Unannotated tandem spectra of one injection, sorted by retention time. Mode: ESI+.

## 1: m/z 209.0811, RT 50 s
# peak_mz	I(rel)
209.0794	7167
191.0701	5932
177.0548	702
168.0636	873
167.0703	7738
163.0753	1334
162.0549	731
151.0390	9999
149.0599	1990
125.0599	877
124.0735	858
121.0649	1322
85.0295	870
84.9608	1088

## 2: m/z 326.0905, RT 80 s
# peak_mz	I(rel)
326.0898	633
321.0856	791
304.0797	753
303.0752	9999
293.0913	976
285.0649	4492
276.9959	669
275.0805	3984
257.0696	3315
239.0598	746
178.0497	559
165.0658	489
84.9599	499
62.0604	863

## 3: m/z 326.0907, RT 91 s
# peak_mz	I(rel)
326.0899	453
321.0863	385
304.0784	623
303.0753	9999
293.0910	727
285.0649	4250
276.9962	347
275.0803	4248
257.0699	5000
239.0589	1304
62.0604	393

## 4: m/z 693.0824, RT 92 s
# peak_mz	I(rel)
360.0371	770
359.0352	7987
358.0406	1891
357.0380	9999

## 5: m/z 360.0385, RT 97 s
# peak_mz	I(rel)
360.0383	9999
257.0900	705
177.0889	202
116.1070	510

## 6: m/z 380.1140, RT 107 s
# peak_mz	I(rel)
380.1111	623
358.0721	720
335.0562	1459
318.0485	314
317.0449	3750
300.0380	783
299.0694	332
299.0351	9999
288.0381	557
287.0350	7572
257.0233	1093
216.0881	343
190.0867	755

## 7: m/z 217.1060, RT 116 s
# peak_mz	I(rel)
217.1049	9999
199.0964	986
198.1125	791
194.9437	560
189.0907	939
183.0311	506
181.0860	651
176.9721	895
175.0753	877
155.0704	671
153.0912	852
135.0807	583
93.0699	502
69.0700	512

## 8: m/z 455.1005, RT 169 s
# peak_mz	I(rel)
413.2665	689
349.0585	1100
330.0643	642
307.0482	533
288.0540	878
283.0485	3681
282.0650	1150
266.0418	825
265.0384	9999
264.0542	668
247.0278	3979
241.0382	523
238.0749	870
220.0647	2442

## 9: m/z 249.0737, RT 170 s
# peak_mz	I(rel)
249.0733	9999
209.0979	264
208.0946	6835
207.0655	584
166.0863	1169
162.0914	768
125.0214	357
124.0734	2639
120.0809	1640
107.0104	1150

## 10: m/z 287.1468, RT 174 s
# peak_mz	I(rel)
241.1184	539
225.1094	1816
223.1076	688
195.1132	2149
195.0986	1105
181.0833	3200
170.1176	319
165.0884	584
164.0773	320
163.0727	9999
157.0970	438
151.0728	1953
113.0598	4919
69.0336	326

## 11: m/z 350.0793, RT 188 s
# peak_mz	I(rel)
350.0795	985
327.0638	1653
309.0533	6259
304.0475	809
286.0374	4890
269.0303	801
268.0268	9999
250.0160	702
225.1093	601
211.9642	1561
202.1075	958
163.0727	1256
143.0942	989
123.1168	652

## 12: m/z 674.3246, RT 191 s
# peak_mz	I(rel)
394.2025	1178
393.1994	9999
322.1621	302
304.1519	375
304.1162	2009
260.0894	303
207.1356	336

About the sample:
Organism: Alternaria
Mass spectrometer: Q Exactive
Preparation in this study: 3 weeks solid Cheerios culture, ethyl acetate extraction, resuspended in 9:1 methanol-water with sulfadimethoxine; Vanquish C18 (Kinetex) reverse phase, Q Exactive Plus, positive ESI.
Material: fungal culture extract
Time: 3 weeks
Extract: ethyl acetate
Method: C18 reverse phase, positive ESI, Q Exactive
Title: Chemical and Genetic Fungal Diversity
Accession: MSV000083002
